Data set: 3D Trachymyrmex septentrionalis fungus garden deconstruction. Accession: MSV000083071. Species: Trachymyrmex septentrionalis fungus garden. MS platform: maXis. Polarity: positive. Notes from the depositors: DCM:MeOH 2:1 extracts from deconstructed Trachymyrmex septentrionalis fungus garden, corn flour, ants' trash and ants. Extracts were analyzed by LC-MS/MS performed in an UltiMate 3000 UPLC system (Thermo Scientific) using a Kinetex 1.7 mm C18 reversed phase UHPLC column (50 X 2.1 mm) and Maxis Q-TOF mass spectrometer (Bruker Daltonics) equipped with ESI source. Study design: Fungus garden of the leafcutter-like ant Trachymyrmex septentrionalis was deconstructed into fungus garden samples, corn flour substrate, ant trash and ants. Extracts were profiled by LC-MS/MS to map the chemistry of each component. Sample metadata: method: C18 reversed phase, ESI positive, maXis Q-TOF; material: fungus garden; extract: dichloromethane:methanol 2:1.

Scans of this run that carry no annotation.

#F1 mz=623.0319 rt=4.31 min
269.9362/42 289.9428/65 291.9383/50 329.9564/41 331.9530/94 333.9483/50 351.9596/87 353.9564/43 393.9695/206 395.9630/46 413.9763/138 415.9723/142 455.9859/186 457.9815/59 475.9930/244 477.9887/377 478.9867/42 540.0056/1000 541.0109/129 558.0172/322 559.0185/40 623.0316/959

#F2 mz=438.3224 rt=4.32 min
102.0945/36 123.1208/54 133.0661/36 135.0782/59 145.0516/54 157.0719/53 193.1526/37 195.1395/83 202.1239/50 219.1326/39 223.1134/47 227.0593/37 234.1216/52 243.1825/45 298.2000/388 299.2011/79 333.9756/40 337.2033/40 338.2312/1000 339.2398/170 388.2454/40 438.3237/352

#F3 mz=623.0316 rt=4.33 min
287.9471/47 289.9434/60 311.9505/38 329.9614/43 331.9539/114 351.9578/91 353.9552/48 373.9643/44 393.9704/203 395.9637/47 413.9770/131 415.9713/136 455.9864/198 457.9810/74 475.9939/224 477.9894/391 478.9893/48 540.0059/1000 541.0089/118 558.0162/353 559.0203/39 623.0317/981

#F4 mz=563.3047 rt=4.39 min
95.0877/35 108.0493/41 140.1054/35 185.0998/56 227.1222/38 257.1583/39 264.0463/38 349.1460/40 349.1856/112 363.1634/199 364.1737/34 404.0935/37 407.1905/383 408.1982/51 505.3173/68 506.3163/43 543.0963/47 545.3211/132 546.3297/64 560.1691/38 560.2296/35 563.3093/1000

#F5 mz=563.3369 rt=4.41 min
125.0727/35 133.0923/32 187.0517/34 211.0451/32 231.0891/36 240.0822/33 313.0823/31 349.1782/67 350.1366/31 363.1647/310 364.1720/89 365.1681/40 365.4328/32 387.1191/35 407.1837/111 429.1707/34 501.9678/32 505.2943/39 505.3334/41 545.3273/135 546.3298/73 563.3397/1000

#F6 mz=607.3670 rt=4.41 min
229.0780/149 256.0664/158 266.9939/140 276.0761/158 281.1300/151 287.1331/153 305.0119/162 313.0871/151 339.2081/149 345.1449/142 349.1738/165 393.2170/169 407.1974/275 408.1877/203 409.1890/226 428.0820/187 429.0899/194 433.2037/153 438.0876/138 451.2199/1000 589.3411/248 590.3614/239

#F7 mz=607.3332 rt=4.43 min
112.0770/183 131.9165/232 136.0751/186 155.1228/223 159.0997/198 186.1092/308 204.0656/302 207.0940/192 228.0814/198 245.1522/210 254.0824/235 297.0396/174 349.1813/274 407.1886/753 408.1942/180 451.2124/1000 545.3636/177 549.3274/244 549.3730/576 550.3519/518 589.3530/869 590.3508/271

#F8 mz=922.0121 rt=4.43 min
216.1102/50 217.1308/62 220.9660/70 244.0979/50 254.0207/61 264.0906/57 299.2030/50 341.1238/61 360.9447/52 409.1682/66 496.0842/65 501.0391/67 505.1847/49 543.9214/52 594.3129/53 622.0368/109 622.1721/56 623.3168/54 627.2068/61 655.4500/49 890.2655/49 922.0060/1000

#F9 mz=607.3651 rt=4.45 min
120.0830/58 123.1212/59 141.0916/66 201.1235/50 202.1248/67 228.0692/56 275.9080/50 319.0656/55 331.1419/51 331.2371/55 335.2297/56 348.1809/50 363.1799/56 409.1775/52 444.1777/64 451.2273/65 452.1946/72 498.2059/71 589.3628/204 590.3566/97 591.3531/71 607.3699/1000

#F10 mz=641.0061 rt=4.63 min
123.1150/100 168.0089/128 183.1475/91 194.9847/104 209.1117/94 217.1205/84 222.0193/116 247.0866/103 276.2184/94 324.1812/98 337.2018/86 352.1506/88 353.0308/90 373.9622/136 423.2499/94 492.1137/112 559.0519/84 599.1279/99 602.0216/1000 603.0274/221 622.0182/134 641.0070/297

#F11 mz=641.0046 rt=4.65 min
166.1551/111 178.0576/86 216.1203/107 243.1283/115 268.1038/102 284.1775/140 285.1964/88 311.2000/119 321.1832/98 329.9738/95 335.1960/88 347.1970/108 404.0203/86 444.1654/84 453.1306/104 486.2360/126 538.0109/156 580.1662/91 602.0292/1000 603.0267/178 622.0319/87 622.3632/101

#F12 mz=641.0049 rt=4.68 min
149.0976/85 174.0056/73 174.1249/87 177.0448/84 213.1543/75 216.1264/139 223.1288/72 259.8965/79 291.1851/85 304.1600/79 331.2148/87 334.1090/77 336.1621/94 346.1221/80 351.2202/133 375.1630/91 401.0046/76 408.1789/94 462.7140/77 582.0285/79 602.0261/1000 603.0421/163

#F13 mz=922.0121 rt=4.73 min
164.0335/63 176.0637/74 185.1018/92 203.0989/58 218.0419/62 231.1549/79 239.1266/84 278.0643/56 286.0426/59 287.1418/61 304.1013/67 305.1730/57 337.2635/68 372.8726/68 424.3116/75 589.1182/62 622.0227/77 639.0554/74 644.0417/64 661.0654/62 800.1519/56 922.0045/1000

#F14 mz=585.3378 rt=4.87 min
102.0964/35 103.0437/60 103.0983/33 123.1195/127 159.0644/144 202.1071/171 216.1240/1000 217.1269/167 227.0185/33 241.0756/40 242.1427/42 324.2214/70 331.1852/48 349.1976/103 350.2030/41 371.1680/55 371.2088/102 372.2258/103 383.1774/52 397.2287/38 558.0151/69 585.3361/60

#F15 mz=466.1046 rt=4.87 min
98.9801/51 110.0751/49 120.0776/47 121.0706/56 140.0667/74 146.0930/49 165.1326/49 234.1487/49 245.0821/76 264.0689/51 265.1101/50 287.0805/52 339.2141/47 342.0877/52 345.0986/49 371.1753/103 383.1747/117 392.8603/47 438.1041/70 439.2344/53 464.0942/54 466.1031/1000

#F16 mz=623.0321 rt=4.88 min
125.9932/42 287.9481/42 289.9421/74 290.9285/42 331.9543/133 333.9505/41 351.9608/107 373.9663/42 393.9703/248 395.9642/44 413.9744/134 415.9718/168 455.9877/205 457.9843/74 475.9941/259 477.9897/404 478.9839/48 540.0063/1000 541.0081/120 558.0169/357 559.0195/47 623.0314/942

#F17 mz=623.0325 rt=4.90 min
269.9370/51 287.9494/40 289.9448/70 291.9372/48 331.9539/113 333.9477/42 351.9599/95 353.9540/56 393.9709/256 395.9662/51 413.9765/145 415.9706/165 455.9867/213 457.9831/65 475.9932/242 477.9879/377 478.9861/46 540.0062/1000 541.0093/115 558.0169/316 559.0238/40 623.0319/871

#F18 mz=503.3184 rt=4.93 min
261.1275/60 319.1371/1000 320.1393/147 321.1434/30 427.3062/58 445.3188/62 485.3063/578 486.2574/21 486.3120/182 487.3102/46 503.3186/699

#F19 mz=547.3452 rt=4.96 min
224.0377/23 305.1568/20 363.1632/544 364.1678/97 471.3310/46 489.3406/49 529.3339/560 530.3425/187 531.3433/37 547.3449/1000

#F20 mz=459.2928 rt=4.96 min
102.0914/22 123.1151/27 191.1108/25 202.1028/38 229.1599/45 253.2052/22 275.1087/1000 276.1136/102 277.1162/32 283.0860/25 285.1837/31 288.1993/23 335.1851/27 348.0608/23 383.2762/68 384.2971/24 401.2966/34 411.2836/45 441.2827/985 442.2860/257 443.2857/44 459.2932/653

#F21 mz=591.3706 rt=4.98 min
349.1874/21 407.1869/207 408.1930/35 409.1983/9 515.3571/17 516.3684/9 533.3630/25 534.3668/13 573.3610/413 574.3659/120 575.3587/26 589.3565/10 591.3718/1000

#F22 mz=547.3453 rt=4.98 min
104.0793/56 136.0538/40 165.0892/36 190.9551/43 221.0376/41 267.1157/53 305.1628/98 348.1782/47 349.1727/51 356.3919/46 363.1604/708 364.1595/127 388.1324/42 471.3349/56 473.2933/36 489.3395/47 493.9839/48 529.3329/826 530.3400/203 532.3051/43 541.9541/43 547.3443/1000

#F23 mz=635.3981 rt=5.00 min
284.1839/6 337.2000/7 393.2094/7 451.2154/76 452.2139/19 559.3822/16 577.3869/33 578.3886/7 617.3876/260 618.3898/78 619.3898/20 633.3694/8 635.3981/1000

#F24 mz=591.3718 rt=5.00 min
126.0317/19 166.0559/23 205.0315/16 265.1500/21 272.1596/17 273.0967/19 293.2105/22 349.1839/32 350.2106/16 363.1577/29 365.1634/24 378.9696/18 384.0422/16 403.1805/22 407.1923/188 408.1858/37 409.2021/18 515.3568/50 533.3678/53 573.3578/309 574.3702/102 591.3718/1000

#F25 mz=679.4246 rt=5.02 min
98.9569/5 103.0378/5 186.1051/6 192.0902/6 196.1466/5 249.0755/7 335.2219/7 349.1957/7 365.1774/6 437.2323/8 495.2440/49 496.2474/18 621.4181/41 622.4211/17 661.3221/6 661.4138/171 662.4192/70 679.4232/1000

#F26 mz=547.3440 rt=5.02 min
103.0428/16 157.0031/24 210.1526/16 213.0682/22 265.1437/17 287.9482/16 301.1177/19 305.1585/63 343.0870/17 363.1162/16 363.1613/602 364.1694/66 365.1599/44 383.0944/16 471.3311/31 472.3297/20 489.3480/46 529.3333/610 529.4131/22 530.3374/157 531.3608/28 547.3454/1000

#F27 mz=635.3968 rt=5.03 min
105.0704/22 116.0726/21 153.1425/22 163.0350/25 197.1232/33 213.0907/20 238.0399/21 255.0943/20 273.1105/22 322.2079/23 327.0485/22 341.1781/24 355.2183/24 389.1785/22 451.2148/83 452.2167/37 471.3219/22 577.3912/35 617.3854/285 618.3912/102 633.3894/57 635.3989/1000

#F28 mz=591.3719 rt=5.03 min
349.1806/20 389.1749/8 407.1873/196 408.1932/50 409.1915/9 474.2606/7 515.3587/24 516.3523/8 533.3669/37 573.3588/349 574.3656/115 575.3657/27 591.3720/1000

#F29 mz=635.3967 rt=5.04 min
337.2028/6 393.2058/10 451.2180/101 452.2237/19 559.3959/11 560.3944/12 577.3940/34 599.5552/6 617.3864/261 618.3832/69 619.3836/23 633.3639/7 635.3975/1000

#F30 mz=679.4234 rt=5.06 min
348.9984/8 495.2405/57 496.2506/9 603.3934/8 621.4094/20 621.4413/19 622.4211/7 623.4236/5 661.4132/182 662.4115/46 663.4203/20 679.4234/1000

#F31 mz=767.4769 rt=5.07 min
103.0415/37 120.0811/47 123.1212/37 142.9496/33 183.1528/36 273.1331/30 309.0791/32 355.1737/55 475.0273/33 476.9292/39 501.1711/44 583.2876/51 644.0056/31 651.0129/30 679.2211/39 701.3913/32 749.4512/69 750.4757/56 751.4920/37 767.4802/1000

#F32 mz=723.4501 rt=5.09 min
133.0852/14 147.0725/13 177.1159/10 184.0726/13 210.0754/11 333.0647/9 348.1782/10 355.1791/14 367.1664/13 455.2091/9 533.2302/10 539.2670/20 540.2623/9 551.6753/10 648.4480/10 665.4380/33 666.4537/10 705.4349/87 706.4539/43 707.4298/12 721.3692/10 723.4512/1000

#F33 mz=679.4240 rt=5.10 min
103.0378/37 121.1051/42 147.0618/42 177.1072/42 185.1247/37 234.1563/39 261.1108/44 262.9076/37 263.1316/43 283.0797/40 283.1115/47 351.1757/60 367.1797/71 441.1482/57 495.2359/37 505.2937/51 566.3269/45 621.4154/46 622.0576/47 661.4208/125 677.1263/41 679.4223/1000

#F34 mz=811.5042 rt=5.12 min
119.0733/25 136.0780/49 179.0483/30 274.1477/25 333.2129/60 342.1182/27 347.1780/25 373.2381/26 382.1776/29 396.0939/25 408.1358/30 425.0404/28 437.0427/26 497.1394/25 499.2466/27 499.2966/32 514.1290/30 564.3250/26 704.0997/26 704.3369/32 793.4804/50 811.5017/1000

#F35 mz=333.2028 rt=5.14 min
97.0689/18 98.9880/21 117.0744/21 122.0966/17 133.1058/19 136.1203/17 159.1182/21 160.0343/17 177.1169/17 185.0497/21 190.0447/32 202.1080/51 222.0811/17 228.0976/20 230.1116/19 241.0764/25 258.0760/19 302.1922/23 327.2510/17 331.1507/21 331.2642/20 333.2014/1000

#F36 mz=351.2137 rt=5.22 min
140.1442/11 165.0409/16 180.0305/11 202.1109/15 203.0576/12 205.0281/11 209.0497/16 211.0922/268 212.0974/21 216.1221/15 227.0583/44 228.0618/33 239.0879/11 245.0728/96 246.0751/22 247.0688/20 249.0607/29 263.0835/70 264.0884/21 265.0793/13 349.1953/26 351.2134/1000

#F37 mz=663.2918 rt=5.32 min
95.0899/107 105.0730/36 147.1176/61 155.0095/60 234.9853/33 245.2248/38 247.0919/34 263.2334/64 333.2044/221 334.2105/86 335.2151/47 337.2738/1000 338.2778/326 349.1666/74 350.1757/38 355.1841/178 356.1833/34 367.1766/139 368.1833/80 369.1890/48 371.1644/35 602.0303/50

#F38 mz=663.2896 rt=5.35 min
261.1097/274 262.1140/55 263.2383/21 283.0795/26 333.2043/382 334.2053/323 335.2182/1000 336.2205/189 337.1034/22 337.1719/21 337.2328/459 337.2711/175 338.2353/68 338.2748/33 339.2412/25 349.1975/89 350.1982/35

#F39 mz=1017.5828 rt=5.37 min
231.0544/78 247.0648/41 265.0729/203 277.0770/40 283.0852/1000 284.0871/124 295.0853/192 299.0793/72 301.0959/141 347.1543/71 355.1793/52 365.1616/524 366.1642/132 367.1766/73 383.1733/490 384.1755/42 385.1877/40 585.2739/71 603.2767/66 604.2817/48 691.3802/195 692.3785/40

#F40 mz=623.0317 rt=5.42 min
125.9928/40 287.9473/41 289.9433/61 329.9581/42 331.9533/129 333.9489/50 351.9593/81 353.9554/63 373.9641/42 393.9710/240 395.9691/38 413.9774/151 415.9729/147 455.9878/188 457.9823/53 475.9932/213 477.9883/400 478.9869/46 540.0071/966 541.0085/122 558.0186/327 623.0323/1000

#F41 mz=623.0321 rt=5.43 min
269.9363/51 289.9436/72 290.9297/48 291.9374/43 329.9571/48 331.9535/131 333.9500/48 351.9605/105 353.9540/42 393.9696/249 395.9649/61 413.9780/155 415.9710/145 455.9866/198 457.9817/90 475.9932/255 477.9888/422 478.9881/55 540.0054/1000 541.0089/118 558.0161/361 623.0311/894

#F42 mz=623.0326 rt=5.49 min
283.0203/41 289.9445/62 291.9399/48 331.9524/84 351.9608/82 353.9570/36 373.9644/40 391.9791/36 393.9711/216 395.9673/36 413.9759/109 415.9736/119 455.9888/168 457.9860/46 475.9926/174 477.9891/335 478.9864/40 540.0060/878 541.0101/96 558.0173/272 559.0201/39 623.0320/1000

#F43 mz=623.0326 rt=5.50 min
269.9362/39 283.0190/50 289.9439/56 331.9510/103 333.9503/38 351.9586/84 353.9500/42 393.9702/199 395.9694/49 411.9813/37 413.9755/120 415.9725/168 455.9866/201 457.9801/54 475.9924/199 477.9872/388 540.0058/967 541.0099/114 558.0161/337 623.0313/1000

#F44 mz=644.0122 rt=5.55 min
123.1169/65 177.1553/31 184.1801/35 220.0143/33 230.0976/37 318.2919/37 331.1389/44 331.1871/1000 332.1929/421 333.1992/114 334.2102/49 335.2185/239 338.2679/56 357.1990/43 363.1219/54 363.2122/31 365.1569/49 385.2395/33 394.9166/33 582.0169/39 602.0225/133 644.0093/103

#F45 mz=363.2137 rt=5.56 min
118.0779/65 131.0833/42 166.0976/46 180.9906/76 188.1496/49 202.1145/98 204.0603/40 209.0871/48 225.0676/40 225.0845/46 229.0743/43 232.1130/47 243.0499/48 243.0869/40 254.0452/49 266.0965/45 306.1996/45 313.1784/261 331.1921/112 345.2030/78 346.2068/61 363.2120/1000

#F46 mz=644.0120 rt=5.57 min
115.0328/38 116.0733/31 148.1225/35 164.1129/49 172.0416/27 257.0733/27 283.0935/31 292.9373/27 293.1738/30 331.1876/1000 332.1882/252 333.1950/77 335.2192/592 336.2243/97 337.2758/63 348.1558/28 363.1148/27 485.9375/27 487.2122/28 602.0284/88 627.6796/28 644.0103/139

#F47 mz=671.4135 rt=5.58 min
102.0930/49 123.0900/37 173.0241/40 209.0901/44 249.1655/37 272.9303/37 313.1807/88 321.0590/41 331.1864/1000 332.1878/223 333.2066/41 335.2197/95 345.0865/53 357.2006/42 363.2146/775 364.2129/88 369.1650/41 382.1425/37 394.9700/42 417.8481/40 473.1928/46 602.0297/44

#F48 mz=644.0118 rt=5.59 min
331.1868/1000 332.1912/278 333.2010/483 334.2048/132 335.2174/311 336.2188/41 644.0145/42

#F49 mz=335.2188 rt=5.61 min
102.0919/67 107.0855/42 145.0483/107 147.1076/48 159.1204/51 180.0026/44 186.0534/42 202.1071/98 221.1647/47 222.0801/45 227.0547/44 229.1430/42 230.1433/49 281.1088/40 313.1992/53 333.1693/94 333.2036/215 335.2175/1000

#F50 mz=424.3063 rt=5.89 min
112.0382/42 124.0410/850 124.1174/29 125.0428/36 133.1084/35 138.0558/36 140.0390/24 145.1011/29 159.1261/32 161.1250/28 183.1136/35 194.0975/25 202.1118/25 237.1612/46 247.1547/30 255.0839/26 255.1646/27 255.2249/27 284.6913/36 331.1622/31 422.0818/27 424.3033/1000

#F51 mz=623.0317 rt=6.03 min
269.9374/46 289.9441/57 291.9383/36 311.9497/38 329.9591/44 331.9555/113 351.9610/87 353.9545/57 373.9632/37 393.9696/223 395.9685/51 413.9781/83 415.9729/138 455.9890/185 457.9846/59 475.9933/209 477.9906/383 478.9901/43 540.0081/1000 541.0113/126 558.0190/310 623.0329/940

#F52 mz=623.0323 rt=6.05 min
245.9358/36 287.9468/41 289.9449/76 290.9301/43 329.9605/43 331.9551/131 351.9600/79 353.9572/42 373.9608/38 393.9703/243 411.9786/36 413.9762/143 415.9732/121 455.9865/165 457.9819/55 475.9947/202 477.9898/379 478.9816/38 540.0069/1000 541.0096/112 558.0174/329 623.0333/906

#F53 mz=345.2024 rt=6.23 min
97.9838/36 102.0957/54 106.0796/47 126.0583/54 142.1000/47 168.1419/44 193.1390/39 195.1206/37 202.1078/135 228.1213/70 235.1219/45 241.0581/43 255.1340/38 259.0869/59 286.2147/38 287.1236/38 311.2957/80 345.2036/1000

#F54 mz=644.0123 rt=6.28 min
191.0975/66 242.0454/66 261.1189/70 277.2254/74 317.2087/205 333.1685/90 339.1855/86 347.2596/69 349.1441/395 349.1949/77 349.2357/431 350.1429/137 350.2412/84 351.1429/75 351.1779/85 354.2295/68 366.1564/73 367.1549/1000 368.1540/272 369.1954/111 487.2854/73 640.4214/98

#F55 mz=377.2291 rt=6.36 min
99.0333/28 112.0418/26 123.1201/62 124.1164/27 139.0371/34 141.0731/26 179.0851/35 180.0923/30 185.1310/31 202.1083/36 219.0401/29 221.1503/27 232.1064/36 241.0523/36 289.1390/80 313.1763/327 314.1794/113 331.2161/38 339.2051/42 345.2054/152 375.3042/33 377.2268/1000

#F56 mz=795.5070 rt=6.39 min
103.0407/11 151.1095/10 161.0592/9 182.1037/10 186.1228/9 190.1334/8 201.1247/12 243.1404/8 293.2068/9 317.2073/11 318.2116/14 324.1728/11 338.2717/8 447.3099/11 481.4030/10 497.2812/9 498.2819/18 499.3204/9 656.3207/10 729.4404/8 737.4998/9 795.5075/1000

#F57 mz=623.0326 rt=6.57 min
125.9925/36 269.9392/36 289.9432/56 331.9560/91 351.9602/60 353.9580/44 373.9649/44 393.9703/189 413.9771/131 415.9725/125 455.9890/184 457.9814/47 475.9932/170 477.9890/374 478.9889/41 540.0054/893 541.0079/81 558.0155/345 623.0315/1000

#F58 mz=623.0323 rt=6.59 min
125.9937/42 269.9364/43 289.9425/70 290.9248/43 291.9378/61 331.9541/132 351.9589/105 353.9554/60 393.9691/231 395.9628/49 413.9765/156 415.9733/158 455.9877/201 457.9856/56 475.9930/237 477.9889/382 478.9883/41 540.0064/1000 541.0081/101 558.0185/346 559.0195/43 623.0330/952

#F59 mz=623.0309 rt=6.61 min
125.9937/44 269.9373/36 289.9445/71 290.9266/43 291.9400/47 329.9582/43 331.9532/109 333.9529/37 351.9579/91 353.9592/56 373.9635/50 393.9695/231 413.9771/137 415.9714/113 455.9882/175 457.9820/68 475.9921/244 477.9900/362 540.0071/1000 541.0063/111 558.0189/353 623.0334/845

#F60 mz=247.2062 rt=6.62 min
107.0508/1000 108.0576/89 121.0655/42 124.0823/157 125.0947/41 135.0821/612 136.0856/110 163.1097/269 164.1170/116 173.0587/47 180.0896/31

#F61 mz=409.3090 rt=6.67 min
119.0863/346 131.0846/394 145.1018/1000 147.1165/529 157.1011/391 159.1183/360 171.1175/369 173.0968/401 183.1181/722 185.1335/449 195.1168/375 197.1325/504 199.1485/344 209.1308/371 211.1475/408 223.1481/446 237.1632/626 238.1732/397 239.1775/441 256.1812/500 379.2655/416 409.3079/521

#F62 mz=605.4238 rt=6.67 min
153.0942/50 161.1345/41 196.1358/49 213.1408/69 216.9212/47 256.0944/54 266.0692/43 285.1933/47 320.2508/51 330.2202/41 367.2960/39 373.2773/58 467.3138/196 468.3274/69 479.3954/42 605.4237/1000

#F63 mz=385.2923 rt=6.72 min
102.0920/102 121.0997/52 123.1212/75 131.9726/44 145.0491/41 149.0592/38 191.1687/40 202.1083/52 203.1491/53 217.1057/81 243.0719/38 268.3005/41 286.0049/40 301.2106/51 324.3264/94 343.1707/43 346.1536/41 385.2921/1000
